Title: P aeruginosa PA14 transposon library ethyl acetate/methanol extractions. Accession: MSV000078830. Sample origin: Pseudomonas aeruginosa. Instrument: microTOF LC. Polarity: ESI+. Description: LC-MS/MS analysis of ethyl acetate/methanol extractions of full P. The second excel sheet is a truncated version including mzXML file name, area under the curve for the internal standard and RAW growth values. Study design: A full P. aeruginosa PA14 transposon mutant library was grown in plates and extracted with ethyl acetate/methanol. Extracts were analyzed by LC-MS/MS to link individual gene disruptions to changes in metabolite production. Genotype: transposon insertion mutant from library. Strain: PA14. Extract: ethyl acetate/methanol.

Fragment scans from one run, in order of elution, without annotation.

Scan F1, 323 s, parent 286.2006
130.071 (17), 145.055 (17), 146.064 (39), 147.075 (28), 159.064 (13), 162.063 (23), 172.083 (25), 174.059 (29), 175.069 (100), 176.070 (48), 186.059 (96), 187.063 (26), 188.070 (42), 198.089 (24), 202.087 (18), 254.141 (16), 272.193 (16), 284.331 (44)

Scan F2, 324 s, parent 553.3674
139.159 (6), 169.050 (17), 183.148 (6), 185.095 (7), 211.135 (43), 212.139 (14), 222.150 (7), 296.195 (6), 357.191 (100), 358.220 (9), 379.169 (7), 394.274 (7), 407.279 (90), 408.276 (18), 409.297 (18), 450.308 (7), 517.519 (10), 551.372 (6)

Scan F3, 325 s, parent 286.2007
128.050 (11), 146.066 (22), 147.071 (64), 159.068 (21), 162.063 (11), 174.059 (22), 175.068 (65), 176.075 (51), 183.105 (11), 186.061 (100), 187.054 (15), 188.077 (41), 189.081 (13), 200.073 (34), 212.109 (12), 226.091 (11), 244.081 (13), 284.336 (50)

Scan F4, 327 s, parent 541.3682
144.097 (13), 169.047 (24), 187.077 (14), 197.107 (11), 211.135 (31), 213.132 (14), 225.154 (56), 284.186 (11), 285.197 (11), 286.188 (40), 357.187 (50), 358.205 (16), 371.201 (25), 374.036 (15), 395.279 (100), 396.278 (14), 415.175 (14), 530.197 (16)

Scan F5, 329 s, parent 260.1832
130.071 (35), 146.062 (23), 147.061 (33), 148.072 (35), 161.058 (28), 175.068 (100), 176.071 (49), 186.061 (99), 188.087 (33), 245.966 (24)

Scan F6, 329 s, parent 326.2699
71.002 (52), 127.014 (39), 146.024 (42), 160.000 (63), 163.030 (44), 167.042 (39), 172.037 (42), 172.085 (79), 184.084 (100), 185.086 (60), 190.041 (47), 198.083 (53), 199.113 (40), 200.115 (60), 209.084 (44), 245.113 (39), 253.119 (42), 287.115 (50)

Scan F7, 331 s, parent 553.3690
211.131 (99), 212.135 (21), 227.107 (13), 230.143 (11), 245.036 (14), 279.156 (14), 313.137 (16), 332.153 (13), 357.192 (100), 358.196 (11), 373.233 (13), 383.215 (15), 385.221 (27), 407.286 (94), 408.176 (11), 408.279 (37), 409.289 (59), 479.244 (13)

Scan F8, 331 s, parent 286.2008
130.070 (14), 146.066 (21), 158.069 (12), 160.080 (16), 162.050 (13), 172.075 (13), 175.067 (100), 176.058 (14), 184.072 (12), 186.058 (100), 187.062 (46), 188.073 (26), 201.083 (24), 202.096 (22), 203.090 (15), 227.126 (16), 236.119 (12), 284.332 (48)

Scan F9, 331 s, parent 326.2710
101.035 (25), 117.066 (31), 131.002 (30), 146.029 (58), 153.022 (34), 159.072 (100), 168.087 (35), 172.076 (71), 184.079 (45), 185.083 (83), 186.096 (51), 198.097 (27), 203.090 (37), 220.073 (33), 229.109 (31), 231.111 (31), 271.121 (50), 324.237 (40)

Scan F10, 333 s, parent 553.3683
169.048 (7), 187.059 (7), 211.133 (94), 212.132 (5), 357.191 (93), 358.196 (11), 407.281 (100), 408.283 (15), 409.295 (11), 535.322 (5)

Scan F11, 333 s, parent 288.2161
146.060 (11), 159.066 (9), 162.062 (12), 163.070 (11), 170.088 (11), 172.088 (10), 174.052 (30), 175.066 (100), 176.071 (19), 186.061 (87), 187.072 (12), 188.074 (39), 198.089 (27), 201.076 (23), 202.089 (11), 248.140 (18), 271.194 (10), 286.186 (84)

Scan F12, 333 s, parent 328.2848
135.002 (15), 145.055 (13), 159.073 (59), 170.961 (15), 172.078 (48), 173.085 (19), 184.077 (42), 185.083 (19), 200.094 (13), 203.105 (13), 209.088 (11), 224.091 (10), 245.107 (21), 261.138 (13), 269.109 (10), 299.284 (11), 326.248 (100), 326.374 (25)

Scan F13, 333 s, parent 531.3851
81.073 (7), 93.074 (8), 95.089 (18), 97.067 (10), 111.122 (6), 123.085 (5), 135.121 (34), 137.135 (27), 153.132 (100), 154.136 (11), 161.136 (42), 163.152 (5), 171.141 (37), 179.144 (33), 180.148 (9), 181.161 (9), 199.172 (7), 531.387 (6)

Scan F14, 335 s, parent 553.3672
169.048 (18), 170.054 (8), 171.143 (7), 187.057 (19), 211.134 (69), 237.152 (20), 239.167 (17), 246.116 (6), 282.157 (8), 304.179 (6), 357.192 (100), 383.210 (11), 384.202 (7), 385.222 (29), 407.276 (70), 408.282 (12), 409.297 (33), 410.301 (8)

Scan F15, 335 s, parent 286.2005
146.062 (19), 147.071 (17), 159.077 (13), 172.080 (20), 174.065 (18), 175.065 (58), 176.079 (12), 184.081 (8), 186.061 (100), 187.068 (7), 188.066 (8), 189.082 (8), 198.098 (6), 200.070 (13), 202.083 (7), 209.130 (8), 213.085 (6), 284.337 (36)

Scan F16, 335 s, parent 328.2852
97.070 (17), 130.070 (12), 131.010 (11), 133.017 (13), 136.994 (13), 146.031 (11), 159.071 (33), 161.058 (10), 167.042 (13), 173.093 (12), 184.084 (22), 185.085 (22), 199.104 (11), 215.146 (13), 253.108 (13), 273.146 (18), 326.251 (100), 326.739 (13)

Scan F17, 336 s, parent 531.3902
83.092 (8), 97.051 (7), 112.126 (8), 133.094 (8), 135.120 (39), 137.136 (7), 153.131 (100), 154.133 (13), 161.134 (28), 163.149 (39), 171.140 (59), 179.149 (10), 181.165 (41), 197.154 (7), 199.173 (12), 358.119 (12), 375.367 (8), 531.392 (31)

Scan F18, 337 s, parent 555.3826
169.048 (9), 211.131 (34), 212.134 (12), 221.152 (6), 239.162 (16), 286.190 (6), 305.124 (6), 357.193 (61), 358.183 (8), 367.272 (7), 383.196 (15), 385.222 (15), 407.281 (13), 408.277 (9), 409.294 (100), 410.291 (19), 439.242 (6), 553.335 (21)

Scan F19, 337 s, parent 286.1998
130.070 (20), 146.054 (7), 147.073 (29), 154.065 (10), 159.074 (20), 173.076 (10), 174.057 (17), 175.068 (65), 176.078 (18), 186.060 (100), 187.065 (13), 188.072 (55), 189.082 (11), 198.088 (10), 200.071 (12), 201.078 (10), 270.177 (13), 284.337 (61)

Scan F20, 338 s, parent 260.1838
113.983 (13), 119.074 (19), 146.069 (20), 147.077 (18), 175.066 (100), 176.070 (18), 186.063 (10), 188.068 (18), 221.095 (14), 258.160 (17)

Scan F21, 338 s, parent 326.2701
93.074 (16), 128.057 (14), 146.021 (13), 159.071 (77), 160.072 (9), 168.087 (21), 172.081 (41), 173.085 (33), 184.081 (100), 185.087 (82), 186.097 (44), 190.033 (31), 192.026 (9), 198.100 (25), 203.095 (10), 218.082 (18), 237.149 (9), 256.186 (9)

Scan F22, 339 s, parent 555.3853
169.049 (13), 211.134 (33), 212.133 (8), 218.186 (5), 239.164 (11), 253.186 (4), 270.188 (6), 326.106 (4), 357.191 (62), 358.191 (8), 385.219 (11), 386.225 (7), 409.296 (100), 410.297 (14), 411.299 (7), 553.348 (11)

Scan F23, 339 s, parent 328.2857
98.982 (16), 159.070 (63), 169.083 (16), 172.078 (58), 173.079 (23), 184.079 (58), 185.083 (52), 186.098 (13), 195.104 (19), 198.098 (12), 214.128 (15), 215.127 (14), 231.053 (14), 249.148 (12), 252.092 (14), 256.177 (12), 271.194 (13), 326.254 (100)

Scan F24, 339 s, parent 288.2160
146.065 (13), 174.057 (15), 174.851 (5), 175.066 (57), 176.069 (19), 186.061 (64), 187.059 (9), 188.074 (24), 189.079 (13), 198.089 (10), 200.071 (12), 201.084 (6), 202.092 (6), 203.099 (7), 241.141 (5), 270.188 (7), 271.184 (7), 286.184 (100)

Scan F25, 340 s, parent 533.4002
83.088 (12), 93.076 (8), 95.090 (18), 97.066 (14), 107.088 (8), 111.121 (23), 121.107 (9), 135.117 (31), 143.111 (9), 153.131 (100), 154.135 (21), 163.151 (85), 171.141 (33), 172.145 (16), 173.152 (8), 181.164 (93), 182.163 (9), 199.176 (56)

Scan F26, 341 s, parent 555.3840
169.049 (9), 176.998 (6), 187.060 (10), 201.016 (6), 211.136 (60), 212.134 (8), 239.164 (24), 240.167 (7), 313.101 (9), 357.190 (77), 358.196 (25), 385.219 (27), 409.295 (100), 410.298 (19), 411.198 (7), 411.294 (5), 518.099 (7), 537.344 (7)

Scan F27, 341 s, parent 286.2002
118.068 (15), 146.068 (47), 158.103 (16), 175.065 (100), 176.067 (19), 179.065 (13), 185.081 (13), 186.061 (83), 187.062 (29), 188.072 (37), 189.079 (17), 200.068 (25), 201.079 (13), 202.084 (17), 214.087 (16), 244.145 (14), 251.081 (16), 284.338 (57)

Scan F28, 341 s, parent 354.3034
133.061 (59), 159.071 (78), 166.154 (49), 172.083 (100), 173.091 (80), 189.053 (36), 270.199 (34), 282.179 (63), 352.265 (41)

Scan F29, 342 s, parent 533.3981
95.087 (4), 97.101 (21), 107.089 (9), 109.105 (6), 111.121 (11), 135.119 (8), 153.132 (100), 154.136 (11), 163.152 (48), 171.140 (30), 181.164 (36), 182.166 (8), 199.172 (30), 281.013 (6)

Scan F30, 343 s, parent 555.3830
169.050 (15), 187.062 (19), 189.061 (6), 211.136 (76), 212.137 (5), 223.157 (7), 239.167 (39), 313.096 (9), 317.155 (5), 357.191 (75), 358.202 (14), 385.219 (22), 409.297 (100), 410.299 (30), 411.207 (6), 424.172 (5), 450.317 (6), 537.343 (8)

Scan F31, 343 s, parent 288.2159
144.043 (10), 146.066 (14), 147.058 (7), 158.063 (9), 159.074 (10), 160.081 (7), 174.053 (6), 175.066 (78), 176.086 (15), 186.062 (45), 187.088 (8), 188.076 (45), 189.070 (11), 195.095 (6), 216.101 (7), 258.181 (10), 270.188 (10), 286.182 (100)

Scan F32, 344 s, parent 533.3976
87.044 (6), 99.084 (6), 111.088 (12), 127.892 (6), 135.121 (13), 143.108 (8), 153.131 (57), 154.133 (12), 163.153 (45), 164.153 (18), 171.144 (53), 181.163 (100), 182.160 (16), 183.168 (7), 189.149 (6), 199.173 (50), 200.178 (8), 225.152 (7)

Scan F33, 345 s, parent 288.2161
146.065 (11), 147.070 (9), 148.072 (11), 174.055 (10), 175.067 (81), 176.071 (16), 177.069 (9), 184.072 (10), 186.059 (100), 188.072 (31), 189.079 (16), 200.077 (9), 202.092 (34), 203.090 (13), 229.110 (12), 230.163 (10), 245.107 (9), 286.181 (81)

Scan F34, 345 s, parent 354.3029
153.141 (22), 158.063 (25), 159.074 (19), 172.077 (91), 174.091 (17), 175.070 (21), 214.119 (18), 226.119 (30), 313.194 (21), 352.273 (100)

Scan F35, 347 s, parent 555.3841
169.046 (7), 187.063 (14), 211.136 (76), 212.135 (15), 239.165 (26), 240.171 (4), 357.190 (78), 358.196 (24), 385.227 (17), 386.235 (6), 409.294 (100), 410.297 (21), 539.054 (4)

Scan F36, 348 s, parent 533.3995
81.079 (4), 83.087 (15), 93.074 (7), 97.066 (5), 107.089 (4), 109.103 (8), 115.084 (5), 121.107 (6), 135.118 (34), 139.111 (4), 153.131 (85), 154.135 (8), 163.152 (67), 171.143 (39), 172.144 (9), 181.162 (100), 182.164 (13), 199.172 (33)

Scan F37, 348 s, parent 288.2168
82.080 (10), 131.076 (9), 146.062 (18), 159.066 (28), 170.063 (10), 174.051 (9), 175.068 (36), 176.071 (10), 186.058 (83), 187.103 (8), 188.072 (40), 189.087 (8), 198.089 (8), 215.099 (16), 226.129 (13), 230.124 (9), 270.177 (11), 286.185 (100)

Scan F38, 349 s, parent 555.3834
169.049 (19), 186.128 (8), 211.137 (54), 212.139 (22), 239.168 (15), 266.159 (7), 270.157 (9), 277.849 (9), 286.176 (7), 303.146 (8), 357.191 (59), 358.195 (11), 359.237 (9), 385.224 (30), 409.295 (100), 410.310 (17), 459.198 (18), 535.332 (8)

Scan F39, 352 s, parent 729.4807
169.048 (41), 239.165 (33), 315.108 (83), 327.155 (20), 333.119 (54), 334.144 (18), 385.217 (38), 437.326 (80), 438.336 (29), 531.275 (53), 534.240 (16), 559.294 (18), 565.250 (18), 583.376 (63), 585.392 (18), 627.384 (26), 685.435 (42), 686.438 (100)

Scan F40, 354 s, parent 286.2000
147.070 (15), 174.059 (12), 175.065 (36), 176.068 (39), 184.081 (11), 186.056 (100), 187.068 (21), 188.077 (15), 189.084 (17), 200.082 (19), 201.078 (18), 202.083 (11), 210.099 (9), 230.124 (19), 261.169 (10), 268.179 (9), 270.187 (12), 284.345 (11)

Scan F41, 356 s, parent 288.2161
92.056 (12), 103.057 (12), 147.072 (43), 159.074 (21), 172.080 (8), 174.054 (10), 175.067 (79), 176.071 (10), 185.085 (8), 186.059 (100), 187.066 (7), 188.078 (20), 189.079 (9), 198.094 (9), 201.085 (11), 202.077 (8), 258.165 (10), 286.183 (98)

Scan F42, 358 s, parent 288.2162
146.060 (17), 147.073 (11), 159.070 (5), 160.073 (7), 174.060 (6), 175.066 (77), 176.067 (14), 186.060 (45), 187.068 (10), 188.075 (13), 189.088 (7), 201.079 (7), 202.085 (7), 211.098 (6), 215.102 (7), 254.944 (7), 284.207 (7), 286.187 (100)

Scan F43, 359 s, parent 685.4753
181.161 (5), 243.185 (5), 353.272 (100), 354.272 (22), 355.267 (6), 357.234 (5)

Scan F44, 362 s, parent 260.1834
146.062 (28), 147.070 (37), 162.059 (18), 172.089 (56), 175.064 (100), 186.049 (32), 188.072 (39)

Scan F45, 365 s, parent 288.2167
104.043 (12), 140.055 (12), 147.073 (14), 158.066 (17), 159.076 (19), 163.062 (12), 174.058 (35), 175.068 (59), 176.075 (15), 186.059 (32), 188.081 (33), 189.079 (30), 198.089 (11), 200.073 (21), 202.088 (12), 216.110 (12), 230.124 (11), 286.185 (100)

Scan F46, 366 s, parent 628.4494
177.108 (67), 288.201 (84), 307.277 (100), 347.155 (60), 370.309 (65), 377.222 (47), 421.249 (53), 497.216 (65), 501.361 (60), 542.344 (44), 584.413 (51)

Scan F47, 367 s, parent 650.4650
177.066 (63), 288.185 (100), 333.189 (66), 334.202 (66), 407.212 (54), 507.273 (89), 581.234 (80), 647.436 (74)

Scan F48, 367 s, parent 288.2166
130.078 (16), 146.064 (59), 148.072 (17), 174.059 (11), 175.065 (87), 186.068 (33), 187.054 (20), 188.073 (51), 189.082 (11), 198.089 (21), 199.095 (17), 202.092 (13), 214.091 (16), 240.142 (18), 273.098 (14), 286.184 (100)

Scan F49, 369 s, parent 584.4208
221.133 (41), 228.136 (41), 239.163 (89), 261.148 (38), 269.182 (47), 312.089 (38), 334.201 (48), 383.212 (40), 386.234 (44), 435.305 (38), 436.298 (58), 437.321 (59), 485.347 (44), 500.546 (56), 563.385 (48), 564.371 (38), 581.371 (100), 582.360 (74)

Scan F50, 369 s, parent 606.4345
159.066 (41), 199.121 (61), 200.112 (32), 261.241 (41), 303.145 (35), 405.194 (100), 440.204 (29), 468.186 (33), 602.784 (52)

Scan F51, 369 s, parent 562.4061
85.105 (45), 121.114 (37), 161.134 (23), 162.135 (29), 163.149 (24), 177.116 (21), 181.160 (100), 182.169 (28), 199.166 (25), 289.170 (37), 454.087 (33), 477.264 (21), 494.305 (26), 499.321 (25), 512.396 (21), 559.398 (31)

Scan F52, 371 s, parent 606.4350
260.912 (89), 292.988 (100), 349.034 (42), 360.221 (51), 370.259 (45), 405.181 (44), 408.215 (55), 422.322 (49), 443.299 (45), 452.934 (45), 463.248 (40), 469.981 (45), 479.230 (60), 481.325 (47), 510.291 (42), 517.285 (65), 556.432 (53), 602.628 (40)

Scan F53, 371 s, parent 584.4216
127.143 (37), 187.063 (39), 221.143 (42), 239.165 (40), 267.261 (45), 301.948 (48), 315.239 (43), 331.155 (39), 357.191 (40), 385.222 (100), 403.208 (54), 414.265 (39), 437.343 (64), 438.334 (93), 439.229 (64), 494.291 (45), 529.388 (37), 581.365 (40)

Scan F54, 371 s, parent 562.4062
84.090 (29), 125.124 (37), 163.151 (63), 173.085 (45), 181.163 (100), 191.188 (37), 199.178 (62), 212.127 (38), 298.722 (32), 371.253 (29), 509.284 (35), 518.852 (46), 536.023 (37), 560.439 (31)

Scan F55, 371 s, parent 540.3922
113.134 (100), 178.119 (89), 221.143 (57), 260.160 (54), 333.200 (69), 375.194 (63), 377.209 (71), 379.217 (69), 435.217 (60), 496.348 (91), 537.362 (54), 538.387 (77), 538.550 (66), 538.841 (80)

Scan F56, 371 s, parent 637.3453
83.059 (6), 120.092 (6), 147.120 (21), 163.025 (11), 165.029 (6), 227.043 (8), 239.050 (18), 302.180 (7), 337.028 (54), 338.034 (11), 393.084 (48), 525.180 (45), 526.190 (16), 527.199 (6), 581.245 (100), 582.239 (37), 606.405 (7), 606.895 (7)

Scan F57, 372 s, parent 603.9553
125.138 (75), 133.090 (65), 144.081 (61), 169.191 (57), 189.166 (51), 205.093 (53), 324.140 (65), 330.205 (73), 333.181 (51), 386.451 (100), 407.203 (65), 434.167 (59)

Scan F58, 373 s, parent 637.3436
147.122 (20), 163.013 (6), 169.075 (5), 191.770 (5), 239.049 (6), 295.111 (6), 337.029 (60), 338.031 (14), 393.088 (39), 394.097 (5), 449.158 (7), 469.121 (16), 504.849 (6), 525.185 (38), 525.314 (5), 526.192 (11), 581.244 (100), 582.247 (41)

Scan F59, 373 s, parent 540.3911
87.044 (86), 144.081 (71), 188.072 (57), 199.095 (71), 244.140 (45), 270.188 (52), 525.261 (100), 537.414 (59), 538.437 (40)

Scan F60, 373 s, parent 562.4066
97.102 (56), 163.152 (46), 166.096 (98), 177.117 (59), 181.159 (54), 182.166 (57), 199.175 (100), 209.192 (63), 262.097 (52), 289.165 (61), 331.190 (57), 388.145 (72), 395.210 (46), 473.304 (50), 518.867 (67), 531.415 (48), 553.190 (44), 560.338 (63)

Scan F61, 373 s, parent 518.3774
161.098 (100), 289.149 (71), 367.297 (61), 469.830 (81), 481.256 (94), 515.353 (52)

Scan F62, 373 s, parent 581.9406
86.101 (62), 107.967 (54), 161.123 (52), 169.050 (67), 177.117 (38), 200.176 (42), 210.191 (69), 221.143 (52), 237.149 (44), 239.169 (100), 267.199 (81), 296.194 (50), 357.191 (46), 377.222 (42), 387.229 (52), 413.202 (54), 437.319 (98), 438.335 (85)

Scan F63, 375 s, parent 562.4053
95.090 (55), 111.122 (50), 140.107 (57), 144.074 (79), 157.126 (48), 163.160 (100), 164.166 (55), 167.100 (57), 181.167 (66), 191.188 (61), 199.181 (52), 319.087 (50), 355.146 (64), 399.262 (50), 413.305 (48), 485.404 (45), 518.387 (55), 559.380 (46)

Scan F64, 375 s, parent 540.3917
85.105 (58), 176.126 (41), 212.118 (53), 221.152 (34), 251.050 (26), 269.162 (26), 399.288 (26), 421.278 (28), 433.769 (38), 463.001 (32), 530.415 (32), 537.379 (50), 537.845 (22), 538.402 (100)

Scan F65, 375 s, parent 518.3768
113.134 (54), 133.083 (54), 144.012 (74), 347.167 (100), 389.251 (69), 397.341 (56), 457.327 (49), 467.139 (49), 474.831 (51), 479.286 (49), 515.793 (62)

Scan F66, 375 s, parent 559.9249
69.071 (35), 81.067 (46), 83.088 (44), 139.116 (28), 155.135 (25), 163.149 (23), 175.095 (25), 181.166 (79), 191.188 (30), 199.167 (44), 253.003 (30), 272.203 (50), 284.163 (30), 301.206 (29), 302.214 (100), 302.779 (22), 377.209 (31), 474.289 (21)

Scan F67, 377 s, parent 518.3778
89.012 (62), 166.088 (100), 170.920 (60), 173.085 (78), 197.211 (51), 243.155 (53), 259.113 (58), 261.118 (56), 269.036 (51), 314.210 (51), 333.189 (93), 334.202 (62), 419.236 (44)

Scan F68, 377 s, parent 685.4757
146.070 (52), 301.218 (100), 355.290 (65), 475.317 (56), 648.456 (40), 665.464 (42)

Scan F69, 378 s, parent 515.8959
96.093 (26), 144.081 (60), 188.116 (57), 206.181 (32), 211.093 (24), 239.234 (28), 240.247 (52), 257.258 (78), 258.264 (40), 275.258 (100), 276.257 (24), 309.202 (29), 331.179 (28), 333.193 (41), 368.361 (31), 391.190 (37), 457.354 (26), 479.230 (34)

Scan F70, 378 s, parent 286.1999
146.070 (38), 147.073 (37), 159.066 (33), 160.072 (23), 174.064 (40), 175.067 (39), 184.064 (22), 186.055 (100), 187.064 (16), 188.075 (51), 199.095 (16), 201.079 (26), 202.095 (39), 226.138 (18), 258.180 (21), 272.203 (16), 274.205 (19), 284.109 (38)

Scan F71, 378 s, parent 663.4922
107.974 (6), 109.109 (6), 163.160 (7), 185.120 (6), 252.051 (7), 327.086 (21), 363.192 (6), 383.143 (41), 384.156 (7), 439.204 (70), 440.210 (12), 441.210 (9), 495.271 (68), 496.281 (20), 551.331 (100), 552.332 (26), 607.398 (33), 608.397 (12)

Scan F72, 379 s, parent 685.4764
192.106 (100), 199.176 (87), 307.155 (75), 310.212 (63), 353.275 (72), 440.219 (59), 495.243 (63), 552.347 (81), 608.417 (59), 611.172 (84)

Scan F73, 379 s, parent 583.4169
169.050 (17), 187.065 (32), 211.120 (28), 239.167 (82), 240.170 (14), 267.197 (15), 270.188 (14), 302.207 (27), 307.199 (14), 385.225 (100), 386.230 (27), 406.312 (14), 413.261 (24), 437.330 (96), 438.332 (22), 438.976 (16), 493.273 (15), 559.852 (21)

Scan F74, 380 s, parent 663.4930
301.201 (10), 307.108 (11), 375.714 (7), 383.137 (38), 384.143 (11), 439.208 (65), 440.211 (16), 495.266 (100), 496.270 (32), 497.282 (10), 523.276 (5), 526.606 (6), 551.331 (92), 552.325 (41), 553.340 (6), 607.389 (36), 608.386 (10), 661.459 (6)
